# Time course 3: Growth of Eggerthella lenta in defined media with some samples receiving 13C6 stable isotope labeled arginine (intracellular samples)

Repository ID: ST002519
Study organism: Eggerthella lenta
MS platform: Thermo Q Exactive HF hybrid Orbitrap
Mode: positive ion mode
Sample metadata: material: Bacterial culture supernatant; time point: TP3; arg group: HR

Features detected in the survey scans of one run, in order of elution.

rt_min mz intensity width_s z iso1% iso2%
4.90 144.0809 5.9e4 6 - - -
4.90 99.9481 5.8e4 50 - - -
4.90 631.7903 4.8e4 3 - - -
4.91 99.0917 7.2e4 10 - - -
4.92 640.7975 5.2e4 4 - - -
4.92 218.0913 4.5e4 8 - - -
4.92 462.1468 3.8e4 11 - - -
4.92 109.0762 3.5e4 9 - - -
4.93 198.1768 2.3e5 5 - - -
4.93 102.0914 1.5e5 8 - - -
4.93 114.9671 1.0e5 33 - - -
4.93 87.0041 1.0e5 27 - - -
4.93 196.1547 9.7e4 6 - - -
4.93 74.1086 6.5e4 25 - - -
4.93 135.1018 5.1e4 34 - - -
4.93 336.3111 3.7e4 5 - - -
4.94 197.0014 7.2e4 4 - - -
4.94 631.9910 6.2e4 4 - - -
4.94 649.4010 5.8e4 4 - - -
4.94 208.1699 5.6e4 14 - - -
4.94 154.9670 3.8e4 34 - - -
4.95 141.9526 2.5e5 17 - - -
4.95 90.0915 8.1e4 6 - - -
4.95 658.2064 7.9e4 3 - - -
4.95 97.9650 5.8e4 15 - - -
4.95 115.9642 5.3e4 20 - - -
4.95 583.3772 4.5e4 9 2 89 -
4.95 128.0821 4.1e4 19 - - -
4.95 582.6582 3.9e4 5 - - -
4.95 176.9598 3.7e4 6 - - -
4.96 178.1441 3.2e5 5 1 9 -
4.96 141.9528 2.3e5 24 - - -
4.96 83.0856 1.5e5 4 - - -
4.96 109.0225 7.9e4 5 - - -
4.96 140.9667 6.2e4 3 - - -
4.96 658.4076 5.7e4 7 - - -
4.96 269.2227 4.6e4 4 - - -
4.96 182.1180 4.6e4 5 - - -
4.96 88.9685 4.3e4 5 - - -
4.97 303.1740 1.4e5 15 - - -
4.97 74.0848 6.1e4 9 - - -
4.97 389.5886 5.2e4 2 - - -
4.97 121.0762 5.0e4 3 - - -
4.97 156.1497 5.0e4 30 - - -
4.97 206.0669 3.8e4 16 - - -
4.98 214.1259 8.8e4 13 - - -
4.98 649.2018 4.6e4 3 - - -
4.99 134.1177 5.3e5 50 1 7 -
4.99 97.9325 4.4e4 4 - - -
4.99 117.1104 3.9e4 8 - - -
5.00 214.0706 3.2e5 6 - - -
5.00 60.0575 8.8e4 2 - - -
5.00 676.0179 6.2e4 5 - - -
5.00 98.5140 3.5e4 4 - - -
5.01 343.2957 1.5e5 4 - - -
5.01 99.0138 1.2e5 4 - - -
5.01 214.1300 6.8e4 8 - - -
5.01 667.2128 5.1e4 6 - - -
5.02 198.1957 8.2e4 12 - - -
5.02 214.0485 7.2e4 8 - - -
5.02 684.8233 5.5e4 6 - - -
5.02 139.0869 4.1e4 5 - - -
5.02 232.1132 4.0e4 7 - - -
5.02 145.1053 3.8e4 18 - - -
5.03 214.1089 2.9e5 14 - - -
5.03 141.9696 8.1e4 33 - - -
5.03 60.0810 7.8e4 5 - - -
5.03 214.0530 6.5e4 11 - - -
5.03 183.0014 6.3e4 31 - - -
5.03 168.9198 5.0e4 19 - - -
5.03 693.4297 4.9e4 5 - - -
5.03 190.9789 3.6e4 5 - - -
5.04 214.0671 2.2e5 11 - - -
5.04 60.0573 8.4e4 3 - - -
5.04 316.7972 5.2e4 39 - - -
5.05 214.1486 3.0e5 12 1 11 -
5.06 214.0289 1.8e5 5 - - -
5.06 110.5219 7.4e4 14 - - -
5.06 196.2201 7.0e4 34 - - -
5.06 183.0312 6.3e4 16 - - -
5.06 147.9523 3.7e4 6 - - -
5.06 562.3433 3.6e4 6 - - -
5.06 97.5145 1.5e5 28 - - -
5.06 96.9611 1.3e5 22 - - -
5.06 113.1636 1.1e5 4 - - -
5.06 218.1749 7.0e4 4 - - -
5.06 214.0569 6.6e4 3 - - -
5.06 224.9885 6.3e4 8 - - -
5.06 213.9745 4.8e4 17 - - -
5.07 334.2227 1.9e5 4 - - -
5.07 196.1552 9.8e4 13 - - -
5.07 197.1676 9.0e4 5 - - -
5.07 134.1111 8.3e4 4 - - -
5.07 98.0602 6.8e4 10 - - -
5.07 130.0976 5.1e4 4 - - -
5.07 194.1181 4.6e4 7 - - -
5.07 184.1337 4.5e4 8 - - -
5.07 336.8030 4.5e4 22 - - -
5.07 178.0353 3.6e4 18 - - -
5.08 154.9904 2.2e5 61 - - -
5.08 140.9667 5.2e4 9 - - -
5.09 182.9777 1.7e5 8 - - -
5.09 77.9988 1.0e5 14 - - -
5.09 141.9285 7.3e4 6 - - -
5.09 182.9409 6.7e4 7 - - -
5.09 74.0848 6.6e4 23 - - -
5.09 628.3831 5.3e4 7 - - -
5.09 195.9936 4.2e4 15 - - -
5.09 100.0777 4.0e4 7 - - -
5.09 101.0710 3.8e4 17 - - -
5.09 106.0501 3.8e4 8 - - -
5.10 214.1156 1.7e5 11 - - -
5.10 213.2079 8.2e4 8 - - -
5.10 98.0137 8.2e4 23 - - -
5.10 127.0980 7.5e4 4 - - -
5.10 606.3696 4.5e4 17 - - -
5.10 129.0659 3.9e4 29 - - -
5.12 628.8844 4.7e4 6 - - -
5.13 419.3158 7.9e4 8 - - -
5.13 214.1228 7.4e4 2 - - -
5.13 64.0160 3.5e4 10 - - -
5.14 89.5068 2.7e5 44 - - -
5.14 99.0138 1.3e5 13 - - -
5.14 318.8867 1.1e5 55 - - -
5.14 473.3414 5.5e4 9 - - -
5.14 338.3419 4.8e4 17 - - -
5.14 176.1438 4.5e4 4 - - -
5.14 196.0486 4.1e4 11 - - -
5.14 116.0900 3.5e4 7 - - -
5.15 83.0604 1.5e5 88 - - -
5.15 196.1200 7.1e4 19 - - -
5.15 141.9274 6.1e4 18 - - -
5.15 639.5652 5.8e4 6 - - -
5.15 96.0808 3.9e4 38 - - -
5.15 187.9849 3.7e4 17 - - -
5.15 208.1699 3.5e4 4 - - -
5.16 214.1124 2.6e5 13 - - -
5.16 181.1389 1.4e5 62 - - -
5.16 182.9701 4.8e4 11 - - -
5.16 117.1104 4.4e4 23 - - -
5.17 214.1442 2.3e5 8 - - -
5.17 672.4099 5.0e4 20 - - -
5.17 226.1923 4.4e4 11 - - -
5.17 122.9641 4.4e4 43 - - -
5.17 110.0602 4.1e4 21 - - -
5.18 90.0551 3.4e5 67 - - -
5.18 214.0303 2.7e5 4 - - -
5.18 213.2134 1.1e5 6 - - -
5.18 217.0980 6.3e4 20 - - -
5.18 99.0554 4.8e4 5 - - -
5.19 73.0761 3.2e5 196 - - -
5.19 85.0761 3.2e5 5 - - -
5.19 197.1680 9.2e4 15 - - -
5.19 237.2322 6.0e4 12 - - -
5.19 246.2427 5.7e4 5 - - -
5.19 214.2038 5.4e4 21 - - -
5.19 84.0445 5.2e4 61 - - -
5.19 158.0195 4.6e4 6 - - -
5.20 97.0761 8.6e4 30 - - -
5.20 141.9896 5.5e4 18 - - -
5.21 195.9936 4.2e4 23 - - -
5.22 163.9907 1.2e5 45 - - -
5.22 198.1740 6.0e4 7 - - -
5.22 343.2120 4.1e4 91 - - -
5.22 73.0649 3.0e5 42 - - -
5.22 214.1483 2.9e5 8 1 14 -
5.22 113.0710 6.4e4 91 - - -
5.22 140.9667 5.1e4 3 - - -
5.22 115.0948 4.6e4 7 - - -
5.22 431.8242 4.5e4 4 - - -
5.22 171.1129 4.1e4 6 - - -
5.22 69.0449 3.8e4 6 - - -
5.23 101.0962 6.8e4 19 - - -
5.23 151.0965 4.8e4 30 - - -
5.25 214.0636 1.4e5 7 - - -
5.25 196.1560 9.3e4 21 - - -
5.25 74.0853 5.3e4 6 - - -
5.25 141.9290 4.7e4 5 - - -
5.26 196.1202 6.9e4 34 - - -
5.26 338.3421 3.4e4 5 - - -
5.27 77.0374 8.8e4 42 - - -
5.27 80.0496 3.9e4 19 - - -
5.27 208.1699 3.5e4 7 - - -
5.28 320.2071 1.2e5 3 - - -
5.28 228.2322 4.8e4 27 - - -
5.28 121.0398 4.7e4 7 - - -
5.28 650.3963 4.3e4 22 - - -
5.28 142.0005 3.9e4 37 - - -
5.29 143.9592 3.5e5 3 - - -
5.29 183.9849 6.6e4 4 - - -
5.29 214.1268 6.4e4 6 - - -
5.29 146.0272 4.9e4 54 - - -
5.30 214.0703 3.4e5 8 - - -
5.30 198.1958 9.2e4 24 - - -
5.30 196.1520 6.2e4 16 - - -
5.30 218.0912 4.6e4 19 - - -
5.30 158.0352 4.4e4 14 - - -
5.30 213.1606 4.1e4 3 - - -
5.30 109.0762 4.1e4 21 - - -
5.30 316.7971 3.7e4 12 - - -
